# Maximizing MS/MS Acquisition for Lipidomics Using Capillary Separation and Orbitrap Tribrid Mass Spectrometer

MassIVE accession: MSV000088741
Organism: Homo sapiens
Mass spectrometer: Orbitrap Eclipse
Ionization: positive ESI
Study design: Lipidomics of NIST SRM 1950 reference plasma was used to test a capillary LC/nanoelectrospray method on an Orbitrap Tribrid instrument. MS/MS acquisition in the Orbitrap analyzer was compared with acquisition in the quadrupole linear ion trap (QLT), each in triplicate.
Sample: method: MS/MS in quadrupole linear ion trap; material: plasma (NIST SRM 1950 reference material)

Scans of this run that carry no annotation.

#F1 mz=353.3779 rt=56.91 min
(55.0390, 20)
(56.9851, 100)
(68.9800, 32)
(71.0190, 51)
(83.0530, 28)
(94.9580, 32)
(97.0730, 21)
(98.9041, 68)
(99.9990, 66)
(101.1390, 22)
(111.0440, 46)
(115.1381, 22)
(122.9750, 17)
(151.1440, 17)
(152.9631, 17)
(197.0171, 15)
(213.0291, 17)
(215.0051, 25)
(230.0500, 38)
(239.0810, 21)
(283.0311, 36)
(335.1780, 38)

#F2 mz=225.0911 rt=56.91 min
(54.9651, 100)
(56.9620, 4)
(68.9591, 4)
(72.8840, 22)
(83.0591, 50)
(84.9340, 6)
(95.1100, 7)
(100.1220, 3)
(107.0540, 3)
(110.9471, 2)
(123.1190, 3)
(209.0121, 3)

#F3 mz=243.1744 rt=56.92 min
(54.9820, 93)
(56.9451, 70)
(68.9930, 30)
(81.0220, 35)
(82.9971, 36)
(85.0240, 34)
(94.9931, 46)
(102.0480, 32)
(113.0820, 100)
(117.0680, 33)
(121.1201, 69)
(129.0880, 48)
(149.0100, 45)
(156.1551, 46)
(157.0121, 48)
(159.0700, 65)
(173.1970, 39)
(177.9171, 34)
(183.0360, 44)
(187.1431, 45)
(197.0290, 46)
(226.0310, 33)

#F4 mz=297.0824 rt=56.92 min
(56.9621, 20)
(68.9610, 8)
(70.0521, 8)
(72.9460, 21)
(74.0060, 13)
(80.8890, 10)
(83.0050, 14)
(84.0040, 10)
(90.9250, 17)
(99.0500, 13)
(107.1131, 9)
(181.9540, 10)
(212.2181, 9)
(226.0690, 45)
(226.8990, 22)
(227.9890, 100)
(228.8491, 9)
(230.1360, 16)
(235.0290, 9)
(254.2691, 9)
(263.1710, 10)
(284.0180, 9)

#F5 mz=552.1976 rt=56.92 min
(73.0830, 16)
(149.0401, 31)
(166.9620, 27)
(221.1510, 59)
(222.1420, 27)
(223.0441, 49)
(225.0730, 50)
(226.0070, 20)
(227.0390, 39)
(239.0721, 100)
(240.0390, 48)
(241.0121, 68)
(295.0930, 32)
(296.1291, 15)
(297.0840, 42)
(299.0950, 42)
(300.0461, 23)
(301.0890, 44)
(355.1441, 17)
(368.9660, 14)
(370.0140, 16)
(371.0810, 68)

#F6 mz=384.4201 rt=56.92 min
(57.0651, 22)
(68.9790, 5)
(71.0971, 12)
(72.0940, 7)
(85.1030, 5)
(102.1190, 17)
(111.0491, 8)
(114.9401, 14)
(123.1530, 7)
(143.0721, 8)
(145.0001, 10)
(189.8431, 5)
(193.0381, 5)
(198.9681, 5)
(221.8170, 5)
(234.0921, 5)
(279.1521, 7)
(284.8080, 6)
(307.1280, 9)
(331.2040, 17)
(356.6600, 100)
(357.2640, 12)

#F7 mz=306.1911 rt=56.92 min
(58.9511, 23)
(69.0740, 14)
(71.0570, 10)
(97.0701, 10)
(99.0321, 12)
(99.9890, 9)
(105.1230, 9)
(109.1110, 14)
(121.0330, 100)
(122.8970, 9)
(133.0170, 10)
(137.0990, 21)
(145.1540, 17)
(147.1430, 11)
(149.0010, 12)
(153.1130, 12)
(161.1741, 17)
(162.9111, 17)
(213.0361, 20)
(219.2320, 11)
(243.2210, 10)
(289.2150, 21)

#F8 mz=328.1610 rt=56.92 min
(56.9231, 4)
(99.0210, 100)
(174.9570, 12)
(176.9751, 4)
(183.0900, 2)
(187.1040, 3)
(221.1040, 4)
(222.0240, 11)
(226.0500, 4)
(239.8920, 5)
(240.2350, 8)
(311.2250, 3)

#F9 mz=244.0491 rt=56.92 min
(54.9671, 39)
(57.9750, 11)
(72.9570, 8)
(83.0230, 44)
(84.9830, 16)
(103.0320, 7)
(112.0500, 33)
(115.8670, 5)
(116.9721, 7)
(129.9610, 24)
(131.9001, 19)
(141.9240, 9)
(157.9510, 15)
(160.0101, 100)
(162.0340, 8)
(169.9640, 13)
(185.9670, 5)
(213.8500, 9)
(214.1770, 6)
(215.9760, 38)
(226.0400, 6)
(233.9540, 11)

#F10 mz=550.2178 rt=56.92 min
(148.9131, 30)
(166.9541, 28)
(221.0091, 51)
(221.9830, 66)
(223.0480, 69)
(224.9300, 31)
(225.7980, 26)
(226.1190, 24)
(227.0711, 36)
(239.0681, 87)
(240.0560, 100)
(241.1210, 92)
(242.1300, 47)
(295.1280, 24)
(296.1100, 34)
(297.0980, 22)
(298.0640, 42)
(299.9601, 46)
(300.9830, 26)
(301.8590, 39)
(370.0201, 32)
(384.9370, 23)

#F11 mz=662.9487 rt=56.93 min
(357.1090, 12)
(400.8470, 21)
(412.6520, 22)
(413.2101, 28)
(424.3051, 11)
(427.6801, 34)
(441.4950, 16)
(458.2020, 11)
(469.4621, 29)
(471.0700, 13)
(496.6891, 34)
(510.5920, 22)
(510.9290, 22)
(511.7000, 60)
(512.0320, 39)
(526.0270, 14)
(538.7531, 42)
(539.0740, 25)
(539.4080, 25)
(617.0600, 11)
(619.8430, 13)
(620.8510, 100)

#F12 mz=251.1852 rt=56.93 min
(56.9441, 63)
(59.0390, 87)
(59.9880, 44)
(84.8921, 12)
(96.1161, 12)
(99.0470, 16)
(101.0561, 37)
(118.0931, 14)
(120.0440, 10)
(121.1020, 19)
(148.9330, 11)
(150.1830, 12)
(153.9290, 11)
(163.8911, 12)
(170.1111, 13)
(195.9550, 48)
(197.8750, 32)
(207.9960, 23)
(210.0471, 16)
(223.9130, 17)
(234.0801, 17)
(235.1331, 100)

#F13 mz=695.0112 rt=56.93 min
(85.9950, 15)
(140.1770, 19)
(150.0861, 16)
(204.9760, 21)
(246.9490, 18)
(356.8020, 17)
(384.7830, 25)
(413.0400, 18)
(419.9500, 22)
(442.0860, 50)
(468.7831, 100)
(469.1340, 38)
(469.7480, 26)
(492.9670, 30)
(511.0441, 15)
(525.8881, 31)
(534.5900, 15)
(542.7810, 18)
(552.7510, 54)
(553.0931, 90)
(585.0590, 97)
(622.3900, 17)

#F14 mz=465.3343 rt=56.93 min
(120.1151, 38)
(141.1380, 21)
(147.0600, 20)
(166.8120, 20)
(170.8500, 28)
(178.9841, 46)
(225.0610, 26)
(251.8811, 23)
(265.2961, 28)
(286.1370, 21)
(313.2590, 21)
(325.0940, 26)
(343.2240, 20)
(359.7751, 48)
(360.2350, 39)
(361.1320, 100)
(361.7810, 22)
(362.6630, 51)
(363.0220, 90)
(406.4901, 44)
(433.0990, 58)
(448.1120, 39)

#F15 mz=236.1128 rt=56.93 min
(55.9460, 7)
(56.9930, 64)
(58.0120, 28)
(70.9071, 4)
(77.0680, 4)
(89.1120, 6)
(96.1320, 5)
(102.0851, 5)
(104.0380, 15)
(105.0300, 12)
(139.0590, 4)
(140.9510, 66)
(143.0770, 4)
(147.9971, 5)
(154.8630, 4)
(163.0051, 4)
(171.0420, 8)
(179.0730, 17)
(180.1120, 46)
(197.7990, 3)
(218.0590, 9)
(219.0070, 100)

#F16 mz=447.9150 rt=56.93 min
(72.9650, 12)
(73.9171, 15)
(74.9971, 28)
(91.0410, 29)
(98.9650, 100)
(100.0621, 12)
(121.1060, 14)
(167.9701, 16)
(208.8790, 92)
(211.1720, 19)
(224.0370, 14)
(266.9990, 13)
(286.0370, 15)
(319.1590, 24)
(320.7670, 31)
(343.9011, 19)
(358.9830, 16)
(360.3130, 26)
(360.7070, 15)
(361.1600, 56)
(361.9950, 87)
(430.1351, 19)

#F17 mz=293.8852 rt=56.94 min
(72.9720, 12)
(91.0571, 32)
(225.0381, 100)
(226.9821, 17)

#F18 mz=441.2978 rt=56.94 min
(98.0250, 2)
(99.0701, 100)
(100.9730, 4)
(139.9651, 4)
(286.2650, 2)
(352.0310, 42)
(352.6800, 2)
(360.6560, 3)
(367.0850, 2)
(423.2211, 2)

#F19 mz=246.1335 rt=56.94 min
(54.9160, 9)
(57.9580, 8)
(69.0740, 18)
(110.9211, 8)
(112.0530, 12)
(114.0000, 30)
(115.0591, 36)
(131.9500, 16)
(133.9520, 14)
(143.8801, 7)
(144.8690, 10)
(145.9100, 9)
(159.9650, 19)
(161.8810, 100)
(162.9370, 20)
(164.0780, 17)
(171.9210, 12)
(215.9360, 17)
(218.0770, 56)
(233.9790, 8)
(235.9630, 8)
(246.1320, 18)

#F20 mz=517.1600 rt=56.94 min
(70.0480, 9)
(73.0430, 26)
(102.0990, 7)
(149.0991, 21)
(166.9630, 14)
(221.1680, 63)
(224.9360, 63)
(226.8391, 21)
(239.0420, 100)
(282.1270, 7)
(295.1461, 6)
(313.1400, 12)
(346.9341, 9)
(354.1590, 9)
(354.8681, 19)
(355.2381, 9)
(358.9181, 14)
(365.9170, 11)
(417.0940, 13)
(429.2540, 6)
(442.7780, 7)
(508.2640, 7)

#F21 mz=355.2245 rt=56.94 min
(56.9450, 3)
(73.0001, 66)
(74.9750, 3)
(90.9550, 55)
(249.2480, 2)
(268.8820, 14)
(284.9640, 100)
(303.1050, 3)
(338.9540, 2)

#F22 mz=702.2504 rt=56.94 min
(73.0021, 51)
(74.9220, 28)
(159.0470, 33)
(220.9240, 31)
(223.0021, 33)
(224.9001, 73)
(225.8281, 26)
(226.9140, 45)
(239.2310, 57)
(240.0710, 80)
(240.9500, 27)
(285.1010, 37)
(296.1611, 60)
(297.1051, 36)
(298.9991, 100)
(300.9151, 33)
(353.7731, 22)
(355.3430, 22)
(371.1871, 34)
(373.1611, 55)
(552.9260, 31)
(563.4891, 27)

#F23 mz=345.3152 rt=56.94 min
(84.0750, 51)
(86.0430, 38)
(94.9240, 56)
(135.0201, 66)
(137.0720, 54)
(149.1721, 64)
(152.9500, 38)
(154.9811, 61)
(165.0451, 78)
(172.9521, 39)
(177.0280, 71)
(215.0731, 43)
(219.1330, 39)
(233.1260, 42)
(247.1331, 40)
(259.2570, 38)
(265.1271, 38)
(275.2521, 100)
(300.1650, 51)
(301.0930, 68)
(327.1261, 86)
(327.6950, 40)

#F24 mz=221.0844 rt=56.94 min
(57.0861, 3)
(59.0060, 3)
(69.0821, 3)
(72.9970, 17)
(74.0630, 2)
(75.0350, 7)
(89.0200, 3)
(91.0741, 20)
(92.1071, 3)
(93.0390, 9)
(95.0950, 3)
(106.9790, 3)
(109.1040, 2)
(117.0671, 3)
(119.1090, 2)
(121.0180, 5)
(148.9901, 100)
(177.1770, 4)
(194.9110, 2)
(209.0780, 6)

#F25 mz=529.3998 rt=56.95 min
(70.1020, 2)
(86.1220, 4)
(102.1320, 10)
(104.0600, 65)
(133.1620, 3)
(184.0130, 100)
(184.9321, 4)
(210.9601, 3)
(240.8840, 2)
(258.0601, 3)
(277.1620, 6)
(388.8351, 3)
(412.3600, 3)
(494.0710, 3)
(511.4001, 21)

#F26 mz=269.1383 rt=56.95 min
(54.8941, 58)
(56.0060, 8)
(57.0101, 53)
(70.0181, 7)
(71.0441, 32)
(83.0460, 13)
(84.1040, 12)
(89.0170, 20)
(97.0640, 8)
(99.0520, 100)
(100.0690, 56)
(136.0580, 11)
(153.9790, 13)
(158.0621, 32)
(197.8450, 33)
(198.8851, 18)
(199.9491, 22)
(207.9990, 27)
(225.7861, 7)
(227.8960, 44)
(228.2170, 22)
(252.0221, 8)

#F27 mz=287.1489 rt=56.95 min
(54.9650, 20)
(63.0300, 25)
(69.0950, 51)
(72.9660, 13)
(83.0031, 13)
(97.0521, 15)
(99.0620, 94)
(109.0891, 19)
(111.0961, 50)
(119.0681, 15)
(143.0180, 15)
(144.9531, 16)
(161.0161, 22)
(161.9540, 100)
(162.9040, 16)
(171.9350, 23)
(209.1011, 15)
(217.1850, 20)
(217.9180, 30)
(245.9040, 21)
(269.1610, 27)
(271.0070, 18)

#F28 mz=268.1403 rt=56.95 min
(55.0361, 5)
(56.9461, 13)
(57.9200, 7)
(69.0281, 5)
(83.0550, 7)
(94.9011, 10)
(103.0551, 5)
(107.1140, 6)
(109.0690, 15)
(125.0920, 10)
(148.1141, 11)
(151.0990, 6)
(166.0561, 7)
(186.2171, 7)
(190.0590, 7)
(194.9610, 8)
(196.8790, 16)
(207.9540, 10)
(211.0580, 100)
(214.0080, 6)
(221.9030, 5)
(223.0130, 10)

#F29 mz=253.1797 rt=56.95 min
(57.0401, 27)
(58.9350, 9)
(69.0780, 17)
(83.0890, 13)
(87.0950, 15)
(95.0630, 100)
(105.0400, 8)
(109.1110, 10)
(125.0810, 13)
(140.1871, 10)
(140.9781, 17)
(161.1241, 14)
(180.1390, 15)
(182.0680, 17)
(194.9951, 16)
(196.9660, 14)
(198.0360, 29)
(200.0850, 9)
(209.1580, 45)
(209.8891, 13)
(211.0610, 10)
(235.9050, 16)

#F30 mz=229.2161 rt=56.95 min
(54.9690, 13)
(55.9890, 3)
(56.9020, 6)
(66.9270, 4)
(69.0520, 20)
(72.9500, 4)
(83.0240, 6)
(87.9610, 9)
(95.0810, 7)
(100.0640, 100)
(104.9781, 6)
(108.0920, 9)
(109.0730, 6)
(114.0130, 16)
(115.0530, 11)
(131.0760, 3)
(141.0520, 3)
(142.1861, 4)
(151.0040, 15)
(155.1041, 5)
(183.0140, 4)
(200.9881, 4)

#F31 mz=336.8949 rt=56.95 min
(56.9270, 20)
(58.9380, 28)
(87.0340, 100)
(94.8750, 16)
(122.8760, 14)
(148.9330, 15)
(151.0780, 16)
(192.7820, 24)
(206.9131, 15)
(210.8510, 18)
(218.9210, 36)
(221.0560, 22)
(232.1431, 22)
(249.0691, 20)
(260.0650, 17)
(268.9180, 14)
(273.0300, 27)
(290.9520, 28)
(295.0611, 29)
(301.1821, 15)
(308.6650, 40)
(309.1100, 78)

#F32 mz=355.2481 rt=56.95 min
(56.9810, 7)
(73.0311, 67)
(85.0391, 3)
(90.9940, 62)
(95.1181, 2)
(123.0701, 3)
(249.1501, 2)
(267.0391, 3)
(268.9520, 19)
(284.9840, 100)
(302.7940, 3)

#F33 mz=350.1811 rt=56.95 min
(57.0200, 33)
(99.0830, 33)
(112.9970, 26)
(142.8930, 52)
(147.1340, 100)
(148.0970, 20)
(171.0671, 88)
(189.1261, 30)
(197.1970, 18)
(201.9840, 50)
(215.9080, 25)
(216.2660, 20)
(227.0280, 22)
(228.9201, 24)
(230.0220, 40)
(247.8280, 19)
(250.1360, 46)
(252.1010, 38)
(253.2100, 24)
(270.7350, 18)
(308.1631, 23)
(333.2560, 56)

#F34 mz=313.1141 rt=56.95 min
(54.9510, 50)
(56.9730, 5)
(81.0370, 24)
(91.0751, 100)
(92.0650, 50)
(98.9761, 9)
(148.9510, 39)
(150.0190, 29)
(153.0370, 3)
(225.0860, 57)
(226.0620, 4)

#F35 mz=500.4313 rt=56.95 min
(58.9750, 5)
(74.0280, 100)
(86.0220, 17)
(102.0620, 7)
(109.9350, 4)
(117.0670, 5)
(120.1070, 4)
(136.0560, 5)
(185.1360, 4)
(203.1811, 10)
(215.2720, 5)
(217.0220, 4)
(240.8961, 5)
(307.9750, 5)
(321.0990, 7)
(376.1120, 3)
(394.0000, 3)
(411.6560, 4)
(440.2130, 5)
(449.1560, 4)
(459.7071, 11)
(483.2971, 3)

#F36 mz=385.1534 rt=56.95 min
(56.9760, 10)
(71.0670, 15)
(72.9570, 19)
(91.0081, 21)
(101.0341, 31)
(111.0480, 49)
(129.0111, 100)
(147.0200, 64)
(149.0461, 9)
(162.9771, 16)
(166.9721, 12)
(219.0260, 7)
(221.0890, 13)
(226.1250, 21)
(226.9260, 25)
(227.9940, 7)
(240.0911, 7)
(245.9311, 8)
(246.9500, 11)
(284.9391, 19)
(298.9450, 7)
(355.0410, 32)

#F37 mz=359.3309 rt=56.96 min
(71.0430, 2)
(73.0040, 2)
(81.0651, 3)
(91.0420, 6)
(98.9911, 100)
(100.0250, 44)
(177.0830, 7)
(225.2661, 3)
(226.0260, 4)
(257.2350, 2)
(270.0510, 22)
(299.1971, 3)
(325.0730, 3)
(341.3000, 5)

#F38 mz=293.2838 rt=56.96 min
(56.9720, 6)
(58.9241, 10)
(71.0240, 4)
(81.0570, 9)
(85.0350, 4)
(95.1211, 5)
(99.0780, 4)
(101.0070, 100)
(109.0901, 3)
(120.9700, 5)
(123.0250, 22)
(137.1110, 5)
(143.1110, 3)
(146.9570, 3)
(149.0140, 17)
(165.1250, 3)
(193.2171, 4)
(196.8700, 6)
(209.1450, 3)
(230.9920, 3)
(237.0850, 7)
(265.0491, 4)

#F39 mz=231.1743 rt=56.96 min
(57.0270, 31)
(68.9930, 36)
(95.0860, 27)
(105.0810, 27)
(109.1320, 41)
(117.9050, 21)
(119.1360, 40)
(133.0640, 35)
(147.0270, 25)
(156.9441, 51)
(159.0421, 38)
(161.0230, 48)
(167.0710, 27)
(171.0360, 20)
(173.0711, 21)
(175.0700, 100)
(185.0731, 41)
(187.1540, 25)
(189.0160, 25)
(203.1960, 40)
(213.0750, 32)
(216.8191, 28)

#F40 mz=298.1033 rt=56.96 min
(55.0030, 26)
(56.9741, 27)
(73.0750, 27)
(82.9451, 18)
(86.9571, 20)
(93.0880, 11)
(95.0091, 12)
(111.9560, 16)
(121.0950, 16)
(123.0971, 14)
(141.9661, 12)
(158.9801, 12)
(207.0011, 14)
(209.8840, 10)
(222.1720, 23)
(225.9621, 50)
(226.9070, 38)
(228.0330, 100)
(230.1170, 19)
(238.2790, 13)
(280.8820, 10)
(283.8870, 33)

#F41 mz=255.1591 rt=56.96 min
(54.9890, 39)
(56.9890, 100)
(68.9650, 89)
(70.9960, 23)
(80.9780, 33)
(83.0890, 30)
(84.9990, 28)
(88.1140, 15)
(95.0281, 24)
(97.0540, 32)
(98.9890, 26)
(107.0260, 30)
(111.1290, 22)
(114.0871, 26)
(125.0590, 22)
(136.9650, 15)
(142.0191, 23)
(161.0611, 17)
(199.1071, 36)
(201.0111, 19)
(210.9450, 15)
(237.2290, 18)

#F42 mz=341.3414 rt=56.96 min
(54.9010, 16)
(57.0551, 7)
(68.9500, 3)
(71.0680, 3)
(73.0200, 44)
(81.0650, 8)
(82.9551, 3)
(91.0471, 45)
(99.0300, 100)
(109.0811, 3)
(122.9950, 2)
(137.1461, 2)
(147.1641, 4)
(167.0190, 2)
(177.0371, 3)
(182.1021, 2)
(196.9130, 2)
(225.0230, 2)
(269.0400, 5)
(284.9741, 3)
(295.0461, 3)
(324.9261, 15)

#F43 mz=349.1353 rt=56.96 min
(56.9720, 29)
(58.8980, 5)
(99.0400, 8)
(100.0981, 13)
(113.1130, 12)
(122.9431, 5)
(137.1440, 11)
(147.0860, 100)
(148.8090, 8)
(149.1290, 9)
(165.0070, 6)
(210.2081, 7)
(211.0750, 8)
(218.8290, 8)
(225.0531, 6)
(228.7710, 18)
(229.2241, 10)
(231.1120, 7)
(244.1430, 5)
(246.8791, 6)
(272.0451, 5)
(320.7520, 5)

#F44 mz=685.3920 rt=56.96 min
(72.9770, 22)
(91.1170, 32)
(148.9691, 26)
(166.8751, 22)
(167.9801, 21)
(202.0730, 30)
(225.1691, 28)
(239.2071, 33)
(284.3141, 30)
(284.9370, 19)
(341.1161, 27)
(341.9140, 18)
(354.9180, 31)
(356.0170, 69)
(359.0370, 98)
(360.0660, 89)
(402.0240, 20)
(420.2050, 20)
(428.9961, 27)
(430.1590, 100)
(476.0270, 19)
(665.2020, 24)

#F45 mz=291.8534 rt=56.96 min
(73.9080, 46)
(84.9640, 98)
(96.0620, 58)
(106.0050, 50)
(120.9800, 58)
(126.9621, 49)
(132.8410, 100)
(149.0050, 49)
(161.9300, 61)
(165.9360, 85)
(168.1580, 49)
(168.8890, 41)
(187.0110, 54)
(206.8061, 98)
(208.0010, 68)
(221.8020, 55)
(222.1600, 60)
(231.7400, 66)
(239.8361, 41)
(245.9280, 47)
(246.9390, 64)
(268.7310, 88)

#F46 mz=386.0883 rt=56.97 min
(72.9700, 10)
(91.0520, 8)
(99.0340, 9)
(145.0090, 12)
(149.0420, 11)
(160.9490, 15)
(162.9840, 16)
(167.0851, 6)
(170.8710, 7)
(172.9281, 7)
(216.9531, 12)
(219.0690, 68)
(221.2300, 9)
(222.0851, 11)
(225.0540, 31)
(226.0450, 35)
(239.1140, 9)
(240.0100, 17)
(244.9630, 100)
(263.0050, 57)
(295.9871, 7)
(300.0600, 14)

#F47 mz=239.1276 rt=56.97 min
(44.9330, 29)
(55.0480, 9)
(56.9711, 17)
(58.9900, 13)
(67.0410, 9)
(69.0731, 8)
(72.9420, 49)
(89.0290, 28)
(91.0930, 68)
(95.0270, 13)
(97.0170, 8)
(105.0830, 28)
(119.0311, 7)
(123.1050, 16)
(133.1600, 13)
(148.9191, 13)
(167.1310, 6)
(183.0360, 7)
(207.0360, 6)
(210.9980, 8)
(216.1240, 6)
(221.0331, 100)

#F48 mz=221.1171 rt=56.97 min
(57.9670, 3)
(73.0141, 100)
(73.9441, 52)
(76.0310, 3)
(86.0330, 6)
(87.0310, 13)
(92.0930, 61)
(93.0330, 4)
(95.0791, 5)
(96.0820, 5)
(101.0820, 4)
(105.0190, 4)
(112.1360, 5)
(137.9180, 5)
(152.0571, 4)
(163.9321, 9)
(166.0121, 3)
(169.9920, 3)
(176.1380, 6)
(180.1311, 8)
(204.1211, 6)
(207.9950, 4)

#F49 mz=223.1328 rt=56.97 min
(44.9141, 3)
(56.9950, 3)
(69.0850, 3)
(73.0660, 22)
(74.0621, 2)
(74.9830, 9)
(93.1110, 10)
(109.1081, 3)
(116.9921, 3)
(121.0040, 4)
(135.1201, 2)
(149.0410, 100)
(163.0421, 4)
(177.1220, 9)
(208.8430, 5)

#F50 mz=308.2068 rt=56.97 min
(56.9810, 47)
(58.9460, 43)
(70.8931, 9)
(72.9720, 18)
(90.9930, 12)
(94.9160, 10)
(99.0750, 11)
(100.9750, 100)
(114.9450, 12)
(117.0621, 18)
(120.8531, 15)
(133.0800, 10)
(136.0811, 11)
(138.0660, 11)
(150.9731, 10)
(163.8921, 11)
(180.8600, 11)
(212.9191, 12)
(219.7891, 10)
(233.9540, 14)
(261.7581, 24)
(262.2851, 20)

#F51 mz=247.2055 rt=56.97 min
(57.0051, 29)
(86.0730, 31)
(108.9681, 22)
(113.0361, 17)
(114.9550, 34)
(123.0461, 18)
(131.0980, 17)
(135.0600, 31)
(140.0350, 21)
(145.0850, 34)
(147.0931, 32)
(149.0801, 19)
(160.9740, 29)
(162.0430, 51)
(162.9200, 100)
(164.9261, 16)
(191.0881, 30)
(201.1450, 36)
(203.0240, 17)
(218.9930, 70)
(223.9290, 56)
(228.9070, 15)

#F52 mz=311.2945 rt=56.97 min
(57.0311, 11)
(58.9891, 2)
(69.0780, 2)
(71.0040, 4)
(73.0910, 23)
(83.0771, 5)
(85.0450, 4)
(90.9901, 21)
(97.0800, 3)
(111.0190, 2)
(125.0271, 3)
(221.1181, 85)
(225.0170, 42)
(226.9670, 8)
(239.0750, 100)

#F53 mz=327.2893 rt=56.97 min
(56.9270, 7)
(66.9210, 5)
(71.0170, 4)
(85.0070, 5)
(95.0740, 7)
(99.0240, 100)
(109.1040, 5)
(121.1540, 3)
(137.0931, 5)
(151.9321, 3)
(153.0800, 19)
(169.0551, 3)
(171.1300, 4)
(175.0330, 9)
(215.1600, 6)
(228.0610, 7)
(229.0410, 5)
(232.9651, 29)
(250.9130, 7)
(251.2260, 4)
(285.0881, 3)
(309.0001, 5)

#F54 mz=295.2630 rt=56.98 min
(57.0600, 2)
(73.0581, 10)
(90.9901, 30)
(225.0470, 100)
(226.9691, 15)

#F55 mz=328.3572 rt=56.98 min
(57.0180, 16)
(68.9961, 6)
(70.8880, 4)
(73.0081, 8)
(83.0650, 4)
(85.0740, 5)
(91.0890, 7)
(94.9931, 4)
(99.1220, 4)
(111.1371, 5)
(153.8640, 4)
(211.1510, 3)
(221.0970, 72)
(225.1040, 41)
(226.8691, 7)
(233.9830, 5)
(238.2060, 4)
(238.9750, 100)
(251.2021, 4)
(293.2211, 8)
(309.8760, 4)
(311.3360, 3)

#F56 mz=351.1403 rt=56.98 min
(56.9061, 10)
(58.9590, 9)
(69.9540, 3)
(101.1020, 66)
(120.0630, 10)
(121.0541, 4)
(149.0470, 4)
(190.9320, 3)
(210.1080, 7)
(213.1131, 8)
(216.8830, 3)
(218.7500, 5)
(219.1940, 5)
(220.9220, 5)
(228.0330, 100)
(231.0320, 8)
(232.8530, 5)
(240.0480, 4)
(275.2170, 6)
(305.9290, 3)
(308.8871, 7)
(333.2061, 5)

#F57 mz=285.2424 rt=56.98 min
(56.9880, 20)
(88.1081, 20)
(89.0871, 9)
(99.0500, 25)
(109.0170, 9)
(111.9300, 11)
(116.9540, 11)
(130.0050, 11)
(131.9211, 13)
(142.0500, 28)
(143.1310, 21)
(144.1330, 30)
(157.9060, 9)
(159.9400, 100)
(169.9560, 29)
(172.0690, 12)
(188.0400, 10)
(215.9951, 73)
(243.7640, 13)
(244.1161, 9)
(268.8940, 28)
(269.2630, 8)

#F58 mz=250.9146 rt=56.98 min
(56.9451, 13)
(58.9540, 100)
(81.0490, 3)
(83.0461, 3)
(84.9271, 4)
(86.0330, 4)
(95.0130, 16)
(98.9331, 33)
(120.1360, 10)
(123.1290, 3)
(148.9711, 36)
(151.9270, 3)
(152.9500, 7)
(162.9601, 4)
(193.2041, 3)
(194.8951, 3)
(196.8410, 4)
(205.0640, 4)
(227.8280, 4)
(228.1891, 4)
(232.9670, 13)
(233.2840, 8)

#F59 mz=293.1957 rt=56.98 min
(56.9690, 48)
(58.9671, 12)
(81.1091, 17)
(101.0360, 49)
(101.9770, 50)
(115.0180, 17)
(156.9360, 32)
(160.1270, 10)
(161.0571, 45)
(163.0141, 11)
(164.1850, 28)
(165.0521, 35)
(170.9200, 39)
(174.9941, 11)
(198.9270, 20)
(203.0990, 22)
(208.7940, 20)
(221.1170, 100)
(234.9150, 11)
(238.1620, 25)
(270.9540, 11)
(276.1261, 23)

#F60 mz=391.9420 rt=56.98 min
(72.0630, 12)
(90.9150, 14)
(149.0530, 40)
(150.1420, 14)
(151.0290, 38)
(162.8001, 12)
(169.8661, 22)
(174.1781, 12)
(175.1930, 12)
(219.0430, 47)
(235.1871, 22)
(244.9890, 100)
(252.0881, 36)
(253.2090, 13)
(262.8660, 14)
(263.1950, 35)
(269.8060, 23)
(270.1660, 15)
(302.9150, 12)
(330.2470, 27)
(339.2861, 20)
(371.1081, 12)
